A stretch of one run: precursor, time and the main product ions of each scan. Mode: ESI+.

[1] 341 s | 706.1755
+++, > 20 %	706.179 704.193 686.190 614.345 588.206 584.144 583.151 569.304 489.186 461.117 460.142 460.107 441.157 425.127 376.162 375.164 332.154 303.167 298.213 289.155 283.065 279.113 261.124 251.098 240.137 180.103 171.017 106.028

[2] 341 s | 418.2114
+++, > 20 %	416.347 295.138 294.134 234.114 207.088 206.081 193.097 162.091
++, 5–20 %	399.134 380.159 339.095 301.155 285.110 276.126 235.123 216.065 207.117 187.095 180.097 175.144 173.981 168.090 166.085 162.051 155.066 134.104 124.085 121.105

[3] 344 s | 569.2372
+++, > 20 %	569.237 551.229 446.170 445.162 444.153 427.152
++, 5–20 %	567.411 566.393 554.160 554.126 549.161 428.160 426.142 375.161 328.096 327.096 317.110 309.089 279.080 261.066 182.118 180.099 166.085 159.108 131.048 130.065 124.110 120.078

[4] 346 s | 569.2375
+++, > 20 %	569.241 551.228 446.166 445.162 444.152 427.152
++, 5–20 %	554.124 534.131 510.282 447.162 443.144 429.164 428.154 426.144 412.321 399.155 375.169 327.096 317.109 309.081 301.154 279.080 271.143 266.143 261.065 218.091 180.102 129.099

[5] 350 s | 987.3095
+++, > 20 %	987.311 857.261 856.283 855.263 735.226 163.040
++, 5–20 %	969.294 867.273 838.254 837.246 820.256 737.221 736.229 694.210 690.246 641.174 556.207 540.223 538.200 436.165 423.170 375.166 314.216 304.167 303.167 295.156 289.158 180.102

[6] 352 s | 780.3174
+++, > 20 %	750.299 749.293 748.295 625.219 492.174 460.146 302.120 301.115 283.104 229.150
++, 5–20 %	780.318 627.247 493.174 474.165 462.158 461.147 419.210 369.140 337.115 301.150 291.164 290.160 289.111 284.109 204.062 194.078 180.099 124.112

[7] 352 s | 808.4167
+++, > 20 %	806.279 805.402 717.396 586.358 568.282 542.820 498.259 445.254 429.110 392.168 380.135 375.165 342.152 303.166 285.162 268.167 251.118 217.074 204.086 180.099 173.127 173.090 136.074 120.079
++, 5–20 %	718.404 477.127 331.182 217.101

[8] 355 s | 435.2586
+++, > 20 %	207.113 151.122
++, 5–20 %	301.150 292.201 230.160 229.155 208.115 179.117 152.124
+, ≤ 5 %	415.346 398.234 289.154 287.147 237.158 216.106 209.114 206.092 193.125 178.073 175.120 150.086 147.114 143.084 135.030 130.066 123.083 116.071 109.103

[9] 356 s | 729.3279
+++, > 20 %	604.242 542.244 540.247 441.161 439.166 376.173 375.168 293.089 258.148 248.164 124.111
++, 5–20 %	727.252 667.321 666.324 665.330 606.238 541.247 423.162 378.167 377.166 303.176 289.153 287.142 275.078 250.172 249.168 234.145 120.079

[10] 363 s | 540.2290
+++, > 20 %	540.228 425.168 424.174 423.170 375.167 241.169 238.122 210.128 124.112
++, 5–20 %	461.184 387.192 377.163 333.156 295.086 293.089 275.079 242.172 212.144 211.130 200.143 198.127 168.079 125.115
+, ≤ 5 %	509.184 462.184 426.169 252.062 130.064

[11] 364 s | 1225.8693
+++, > 20 %	391.283 374.277 373.273 355.263
++, 5–20 %	818.583 817.580 392.286 356.265
+, ≤ 5 %	799.569 375.279 357.268 337.252

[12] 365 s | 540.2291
+++, > 20 %	540.230 425.168 424.173 423.170 375.168 242.172 241.169 238.121 210.127 124.111
++, 5–20 %	461.183 426.172 387.193 377.165 333.159 296.127 293.089 275.078 252.064 239.126 233.067 224.067 212.141 211.130 200.144 198.125 169.084 168.080

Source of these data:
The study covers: Homo sapiens, Rattus norvegicus
MS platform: maXis
Preparation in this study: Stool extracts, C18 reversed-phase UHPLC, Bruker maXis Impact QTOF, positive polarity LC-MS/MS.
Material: stool
Method: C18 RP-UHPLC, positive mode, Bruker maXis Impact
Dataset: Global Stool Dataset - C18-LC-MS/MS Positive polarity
